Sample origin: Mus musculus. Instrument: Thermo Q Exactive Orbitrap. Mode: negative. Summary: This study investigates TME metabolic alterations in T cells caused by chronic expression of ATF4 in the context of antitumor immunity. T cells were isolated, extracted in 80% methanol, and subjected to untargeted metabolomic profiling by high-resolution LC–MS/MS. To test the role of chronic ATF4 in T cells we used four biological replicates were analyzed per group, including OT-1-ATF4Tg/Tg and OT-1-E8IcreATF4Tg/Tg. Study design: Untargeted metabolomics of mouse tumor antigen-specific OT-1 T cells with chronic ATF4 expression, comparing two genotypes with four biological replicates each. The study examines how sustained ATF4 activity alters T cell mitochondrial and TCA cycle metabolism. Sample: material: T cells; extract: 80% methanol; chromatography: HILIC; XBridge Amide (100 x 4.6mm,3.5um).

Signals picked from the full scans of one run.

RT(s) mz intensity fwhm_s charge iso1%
93 89.0151 2.2e5 6 - -
93 89.0023 1.5e5 46 - -
93 179.0564 5.9e4 31 - -
95 130.0913 1.6e5 22 - -
95 89.0153 1.4e5 8 - -
95 135.0200 1.0e5 22 - -
95 116.0666 7.5e4 7 - -
95 72.9932 7.0e4 22 - -
95 116.0751 5.5e4 25 - -
95 89.0347 4.5e4 18 - -
95 156.0013 3.8e4 39 - -
95 125.0437 3.6e4 25 - -
95 89.0124 3.5e4 10 - -
95 125.0244 3.4e4 72 - -
95 228.0643 3.2e4 43 - -
97 89.9959 1.7e5 17 - -
97 253.8093 7.0e4 7 - -
97 96.9696 2.8e4 10 - -
99 61.9882 2.3e5 26 - -
99 126.0197 8.9e4 27 - -
99 118.0227 3.9e4 27 - -
99 193.0618 3.9e4 47 - -
100 124.0404 4.5e5 77 - -
100 144.0455 4.5e5 72 - -
100 156.0666 4.3e5 26 1 7
100 93.0094 2.6e5 17 - -
100 130.0924 2.3e5 29 - -
100 114.0197 2.2e5 24 - -
100 101.0243 1.8e5 44 - -
100 146.0248 1.7e5 28 - -
100 113.0357 1.4e5 36 - -
100 96.0091 1.4e5 33 - -
100 155.0462 8.5e4 38 - -
100 73.0170 7.8e4 12 - -
100 116.0760 7.3e4 71 - -
100 187.0724 6.6e4 55 - -
100 129.0193 6.5e4 39 - -
100 153.0305 5.7e4 36 - -
100 160.0404 5.3e4 71 - -
100 152.0023 5.3e4 33 - -
100 135.9710 5.3e4 12 - -
100 135.8947 4.8e4 17 - -
100 154.0510 4.7e4 41 - -
100 123.0087 4.2e4 64 - -
100 145.0408 3.9e4 39 - -
100 152.0353 3.8e4 38 - -
100 198.8397 3.1e4 9 - -
100 141.0557 2.9e4 39 - -
102 123.0564 3.5e5 48 1 11
102 130.0412 3.3e5 12 - -
102 126.9051 3.1e5 21 - -
102 120.0567 2.7e5 10 - -
102 95.0251 2.6e5 22 - -
102 157.0519 2.3e5 10 - -
102 144.0415 2.2e5 26 - -
102 159.0675 2.2e5 10 - -
102 139.0512 2.1e5 41 - -
102 150.0673 1.7e5 16 - -
102 171.0673 1.5e5 17 - -
102 71.0139 1.4e5 36 - -
102 87.0202 1.4e5 29 - -
102 89.0017 1.3e5 9 - -
102 178.0622 1.2e5 16 - -
102 205.0730 1.1e5 16 - -
102 100.0039 1.1e5 29 - -
102 175.0625 1.1e5 12 - -
102 151.0512 1.1e5 36 - -
102 115.0512 1.1e5 38 - -
102 152.0465 9.6e4 19 - -
102 140.0354 9.5e4 24 - -
102 172.0627 9.3e4 10 - -
102 160.8419 9.2e4 19 - -
102 177.0783 9.2e4 17 - -
102 130.0468 8.7e4 9 - -
102 143.0714 8.3e4 39 - -
102 154.0621 8.3e4 17 - -
102 135.0564 7.5e4 14 - -
102 193.0981 7.1e4 48 - -
102 165.0668 7.0e4 60 - -
102 112.0040 7.0e4 28 - -
102 220.8871 6.9e4 21 - -
102 172.9579 6.7e4 22 - -
102 184.0624 6.7e4 14 - -
102 142.0411 6.6e4 27 - -
102 190.0725 6.5e4 25 - -
102 130.0788 6.1e4 36 - -
102 213.0887 6.1e4 12 - -
102 295.8074 6.1e4 17 - -
102 202.0732 6.0e4 9 - -
102 130.0771 4.8e4 29 - -
102 143.0461 4.7e4 36 - -
102 212.0941 4.2e4 16 - -
102 146.0822 4.0e4 26 - -
102 127.9966 3.9e4 58 - -
102 85.0298 3.8e4 27 - -
102 119.0253 3.7e4 32 - -
102 297.2434 3.4e4 34 - -
102 119.0394 3.4e4 19 - -
102 136.0073 3.4e4 43 - -
102 163.0149 3.1e4 33 - -
